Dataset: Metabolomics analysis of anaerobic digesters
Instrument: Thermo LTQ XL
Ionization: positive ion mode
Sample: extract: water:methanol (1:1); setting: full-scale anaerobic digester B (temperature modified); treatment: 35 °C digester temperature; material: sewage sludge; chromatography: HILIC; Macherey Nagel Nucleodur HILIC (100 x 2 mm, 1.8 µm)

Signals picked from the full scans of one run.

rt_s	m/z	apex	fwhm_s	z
582	753.472	1.7e4	16	2
582	124.086	1.3e4	12	-
582	256.964	9.6e3	6	-
582	65.019	8.2e3	15	-
582	332.058	3.4e5	15	-
582	268.097	3.6e4	8	-
582	731.459	2.2e4	18	-
582	479.308	1.7e4	8	-
582	354.039	1.5e4	14	-
582	391.284	1.4e4	23	-
582	327.029	9.1e3	7	-
583	308.095	2.9e5	36	1
583	165.109	2.1e5	29	-
583	192.141	9.4e4	58	-
583	325.072	5.1e4	8	-
583	370.014	2.9e4	17	-
583	316.063	2.2e4	15	-
583	260.160	1.8e4	18	-
583	479.276	1.4e4	7	-
583	199.180	1.1e4	11	-
583	124.095	1.1e4	29	-
583	314.047	1.1e4	18	-
583	717.946	9.9e3	13	-
583	525.866	9.2e3	17	-
584	286.108	3.5e4	7	-
584	742.424	2.1e4	7	2
584	104.107	1.1e4	19	-
585	164.106	4.9e4	5	-
585	763.937	1.5e4	14	2
585	701.494	1.1e4	30	-
585	156.042	1.0e4	4	-
585	220.075	1.0e4	19	-
585	246.145	8.1e3	6	-
586	123.091	1.7e5	34	-
586	189.123	3.3e4	9	-
586	305.087	1.5e4	21	-
586	79.990	1.1e4	14	-
587	288.117	2.9e4	13	-
587	508.324	2.7e4	19	-
587	212.086	2.3e4	38	-
587	731.961	1.9e4	23	2
587	706.395	9.4e3	12	-
588	130.159	2.0e5	35	-
588	224.070	5.2e4	14	-
588	81.988	3.3e4	8	-
588	593.201	2.2e4	8	-
588	247.057	1.8e4	11	-
588	286.094	1.3e4	13	-
588	727.909	1.1e4	14	-
588	785.949	8.5e3	5	-
589	263.178	1.2e5	4	-
589	281.189	7.4e4	4	-
589	60.063	2.2e4	18	-
589	59.061	1.7e4	16	-
589	274.273	1.2e4	23	-
590	449.216	1.3e5	4	-
590	330.151	4.3e4	5	-
590	197.059	3.6e4	11	-
590	59.061	2.7e4	14	-
590	286.128	1.6e4	6	-
590	717.443	1.5e4	9	-
590	523.334	1.3e4	12	-
590	571.219	1.3e4	25	-
590	146.099	1.2e4	5	-
590	286.106	5.9e4	27	-
590	342.027	2.5e4	7	-
590	343.019	1.7e4	6	-
590	508.659	1.6e4	20	-
590	222.112	1.5e4	16	-
591	164.106	8.5e4	6	-
591	286.120	5.5e4	41	-
591	286.098	2.4e4	21	-
591	164.118	1.6e4	5	-
592	289.113	2.0e4	25	-
593	320.088	9.5e4	4	-
593	304.063	3.0e4	5	-
593	302.992	2.9e4	5	-
594	303.061	1.9e5	12	1
594	303.073	1.9e5	12	-
594	303.047	3.6e4	13	-
594	303.092	2.8e4	8	-
594	279.159	2.0e4	34	-
595	303.076	1.7e5	14	1
595	320.100	1.1e5	11	-
595	320.083	5.3e4	11	-
595	303.096	2.5e4	16	-
595	269.101	1.4e4	9	-
595	288.121	1.2e4	4	-
596	146.093	2.2e4	9	-
596	286.131	1.8e4	12	-
596	269.106	1.2e4	5	-
596	82.096	8.6e3	6	-
597	605.127	3.4e5	11	1
597	307.059	3.2e4	14	-
597	523.000	2.3e4	20	-
597	630.668	2.3e4	8	-
597	362.105	1.8e4	16	-
597	115.086	1.4e4	11	-
597	451.065	3.4e4	6	-
598	268.103	1.2e5	28	-
598	321.090	4.7e4	11	-
598	303.093	3.0e4	15	-
598	303.042	3.0e4	16	-
598	303.017	1.7e4	5	-
599	303.092	4.0e4	7	-
599	303.144	3.1e4	10	-
599	303.027	1.6e4	7	-
599	458.347	1.2e4	27	-
600	643.083	1.7e4	25	-
600	508.326	1.5e4	12	-
600	307.067	1.4e4	12	-
600	324.086	9.1e3	5	-
600	221.073	7.9e3	6	-
601	304.063	6.1e4	9	-
601	361.121	1.7e4	18	-
602	364.091	3.0e4	69	-
603	320.112	2.6e4	5	-
603	538.010	1.4e4	4	-
603	114.091	1.2e4	10	-
603	285.973	1.0e4	26	-
604	303.085	6.5e4	17	-
604	286.128	2.6e4	17	-
604	289.113	2.5e4	10	-
604	303.036	1.9e4	11	-
604	168.068	1.6e4	14	-
604	571.166	1.6e4	19	-
604	320.072	1.4e4	4	-
604	195.051	9.4e3	8	-
605	343.019	2.3e4	19	-
605	189.123	2.1e4	14	-
605	286.254	1.3e4	65	-
605	286.093	1.2e4	22	-
605	77.071	1.0e4	7	-
605	414.321	1.8e4	24	-
605	502.373	1.2e4	7	-
606	60.044	3.1e5	19	-
606	268.097	4.8e4	13	-
606	229.154	3.3e4	13	-
606	242.087	2.8e4	29	-
606	370.295	2.2e4	19	-
606	798.000	1.7e4	6	-
606	303.029	1.3e4	6	-
607	164.105	5.4e4	4	-
607	269.105	1.5e4	11	-
607	320.113	1.4e4	6	-
607	320.078	1.4e4	7	-
607	343.023	1.3e4	18	-
607	775.986	1.0e4	20	-
608	537.676	2.4e4	12	-
609	164.106	7.8e4	8	-
609	286.120	5.9e4	5	-
609	286.106	5.2e4	21	-
609	320.103	4.5e4	7	-
609	60.063	1.6e4	28	-
610	286.108	5.0e4	8	-
610	797.498	1.5e4	12	-
610	301.052	1.2e4	12	-
611	60.044	3.6e5	11	-
611	164.080	1.4e4	17	-
611	222.112	1.1e4	9	-
611	286.044	1.1e4	12	-
612	341.023	3.1e5	34	-
612	570.163	5.2e4	36	-
612	331.171	2.0e4	8	-
612	382.041	1.7e4	36	-
612	269.102	1.6e4	12	-
612	571.222	1.5e4	6	-
612	268.082	1.5e4	32	-
612	124.095	1.1e4	9	-
612	164.094	9.2e3	5	-
612	193.143	8.3e3	21	-
612	304.063	2.7e4	6	-
612	166.113	1.8e4	21	-
612	571.218	1.6e4	16	-
612	164.096	1.5e4	5	-
612	305.087	1.5e4	12	-
612	164.123	1.2e4	9	-
613	165.109	3.5e5	14	1
613	277.052	3.2e4	18	-
613	226.122	2.5e4	16	-
613	450.219	2.3e4	9	-
613	164.121	1.5e4	26	-
613	266.157	1.2e4	23	-
614	449.216	1.8e5	12	1
614	146.094	1.6e4	12	-
614	543.006	1.5e4	12	3
614	146.099	1.3e4	26	-
614	318.078	8.7e3	4	-
615	130.159	1.7e5	18	-
615	176.139	1.7e5	12	1
615	192.141	7.8e4	20	-
615	263.178	6.7e4	12	-
615	326.066	4.2e4	17	-
615	158.996	3.9e4	14	-
615	538.011	1.9e4	11	-
615	201.026	1.6e4	19	-
615	207.159	1.2e4	27	-
615	391.284	1.1e4	8	-
615	246.145	1.0e4	12	-
615	269.106	9.9e3	9	-
615	194.117	9.7e3	12	-
616	116.070	2.3e5	10	-
616	401.177	5.5e4	11	-
616	330.151	4.0e4	11	-
616	246.206	2.9e4	18	-
616	286.100	2.3e4	13	-
616	553.208	2.2e4	7	-
616	344.156	1.1e4	9	-
617	74.096	1.3e5	19	-
617	164.113	1.1e5	16	-
617	346.163	6.4e4	12	1
617	136.940	4.0e4	12	-
617	260.044	1.2e4	14	-
618	123.091	1.7e5	19	-
618	281.189	5.4e4	9	-
618	164.116	3.7e4	11	-
618	552.350	3.3e4	5	3
618	378.979	1.5e4	16	-
618	567.695	1.5e4	14	-
618	214.084	1.3e4	15	-
618	559.663	9.7e3	8	-
619	140.001	7.1e4	19	-
619	150.094	2.6e4	13	-
619	286.129	2.0e4	7	-
619	286.131	1.6e4	10	-
619	344.158	1.3e4	9	-
619	582.372	1.2e4	11	-
620	101.071	3.7e4	19	-
620	104.992	2.1e4	7	-
620	204.141	2.0e4	14	-
620	344.175	1.4e4	7	-
620	100.112	9.1e3	6	-
620	199.180	8.1e3	19	-
620	609.175	6.6e4	9	1
620	178.125	4.7e4	21	-
620	303.061	3.5e4	5	-
620	146.093	2.8e4	13	-
620	581.701	2.3e4	13	-
620	59.061	1.6e4	9	-
620	547.679	1.3e4	12	-
620	287.121	1.2e4	8	-
620	131.162	1.1e4	26	-
621	212.086	2.6e4	23	-
621	286.125	2.4e4	19	-
621	196.952	2.4e4	15	-
621	199.038	1.9e4	19	-
621	218.033	1.9e4	18	-
621	343.023	1.2e4	4	-
622	60.044	3.3e5	14	-
622	219.017	3.9e4	17	-
622	289.113	2.0e4	7	-
622	158.012	1.5e4	16	-
622	268.085	1.2e4	11	-
622	558.017	1.1e4	14	-
622	124.094	9.4e3	5	-
623	181.028	7.1e4	16	-
623	286.121	5.4e4	21	-
623	170.128	3.0e4	16	-
623	384.081	1.1e4	12	-
624	288.117	3.0e4	8	-
624	81.987	2.4e4	15	-
624	596.378	1.3e4	7	-
624	124.087	1.0e4	12	-
624	544.652	8.3e3	5	-
625	297.159	6.3e4	4	-
625	567.026	4.2e4	5	3
625	363.005	2.5e4	14	-
626	90.055	2.2e4	7	-
627	180.978	5.1e4	11	-
627	546.194	4.4e4	4	-
627	239.117	4.0e4	5	-
627	268.097	3.4e4	26	-
627	541.166	1.9e4	5	-
628	325.050	2.8e5	10	1
628	568.175	1.1e5	4	-
628	499.186	7.1e4	10	-
628	563.148	2.2e4	7	-
628	419.277	1.9e4	6	-
628	375.251	1.4e4	4	-
628	593.201	1.4e5	5	1
628	140.068	1.1e5	7	-
628	299.044	1.1e5	6	-
628	347.032	1.1e5	15	-
628	477.205	8.1e4	5	-
628	240.104	5.3e4	5	-
628	331.078	3.5e4	15	-
628	82.026	2.6e4	5	-
628	311.095	2.4e4	10	-
628	146.094	2.2e4	9	-
628	65.012	1.2e4	6	-
628	122.964	1.2e4	5	-
629	134.019	3.0e4	10	-
629	261.074	1.8e4	9	-
629	240.999	1.8e4	10	-
630	239.097	3.3e4	7	-
630	222.005	2.2e4	13	-
630	261.101	1.9e4	9	-
631	284.073	1.2e5	13	-
631	369.014	5.6e4	18	-
631	261.081	5.1e4	6	-
631	82.944	3.0e4	14	-
631	341.028	2.5e4	8	-
632	239.101	7.3e4	10	-
632	285.065	6.6e4	12	-
632	239.100	6.0e4	12	-
632	241.110	3.7e4	12	-
632	590.157	3.2e4	10	-
632	298.025	2.7e4	3	-
632	625.155	2.2e4	7	-
632	707.156	2.1e4	6	-
633	529.078	1.3e5	17	-
633	262.085	2.0e4	11	-
634	521.167	4.9e4	10	-
634	543.149	4.4e4	10	-
634	239.095	3.6e4	9	-
634	146.093	3.2e4	3	-
634	381.047	2.3e4	9	-
634	330.063	1.9e4	10	-
635	447.076	2.9e5	11	1
635	611.081	9.3e4	12	-
635	261.094	5.9e4	11	-
635	165.016	3.0e4	8	-
635	61.310	2.3e4	5	-
635	66.150	2.2e4	31	-
635	392.095	2.1e4	20	-
635	90.976	1.7e4	4	-
635	283.075	3.2e4	7	-
635	186.981	3.1e4	21	-
636	140.068	4.4e4	8	-
636	164.029	1.4e4	10	-
638	186.991	2.0e5	5	-
638	269.005	1.1e5	23	-
638	268.991	1.1e5	9	-
638	268.989	4.9e4	12	-
638	693.087	4.3e4	18	-
639	162.950	8.0e4	6	-
639	186.987	6.6e4	11	-
639	353.005	4.9e4	13	-
639	269.010	4.8e4	29	-
639	269.018	2.7e4	23	-
639	287.113	2.6e4	6	-
639	391.103	2.2e4	17	-
639	543.982	2.1e4	7	-
639	194.672	1.7e4	23	-
640	93.809	1.5e4	9	-
641	350.992	4.8e4	15	-
641	186.998	2.4e5	14	-
641	187.069	4.2e4	37	-
642	530.979	1.9e4	4	-
642	330.059	1.8e4	13	-
643	51.115	1.1e4	9	-
644	658.091	3.3e4	48	-
644	413.084	2.8e4	11	-
644	240.999	2.4e4	33	-
644	104.743	1.3e4	7	-
645	104.995	3.5e5	4	-
645	597.010	2.4e5	24	-
645	105.023	9.0e4	9	-
645	187.008	4.3e4	10	-
645	187.032	3.9e4	22	-
645	490.962	3.8e4	16	-
645	164.029	2.7e4	33	-
645	75.085	1.3e4	10	-
646	104.977	9.9e4	18	-
646	268.983	4.8e4	24	-
646	761.019	4.5e4	18	-
646	186.983	4.1e4	17	-
646	325.073	3.8e4	17	-
646	269.126	2.4e4	36	-
647	186.958	5.0e4	23	-
647	268.978	4.0e4	20	-
647	374.963	3.2e4	21	-
647	268.935	3.0e4	12	-
647	186.978	2.9e4	10	-
647	269.062	2.5e4	16	-
648	82.026	8.9e4	39	-
648	104.977	5.8e4	9	-
648	326.066	2.7e4	14	-
648	419.278	1.9e4	5	-
648	268.103	1.6e4	14	-
648	65.019	2.1e5	20	-
648	679.014	1.0e5	23	1
648	326.957	4.1e4	33	-
648	594.208	2.7e4	6	-
649	186.992	1.9e5	16	-
649	448.978	4.5e4	28	-
649	268.975	4.4e4	5	-
649	254.983	2.9e4	24	-
649	517.012	2.6e4	11	-
649	61.310	2.5e4	37	-
649	106.045	2.4e4	13	-
649	508.991	2.2e4	6	-
649	181.028	1.4e4	6	-
650	244.954	1.1e5	61	-
650	598.014	4.7e4	17	-
650	351.009	3.5e4	24	-
650	308.105	3.4e4	7	-
650	134.019	1.8e4	5	-
650	147.022	1.6e4	10	-
651	187.003	8.5e4	17	-
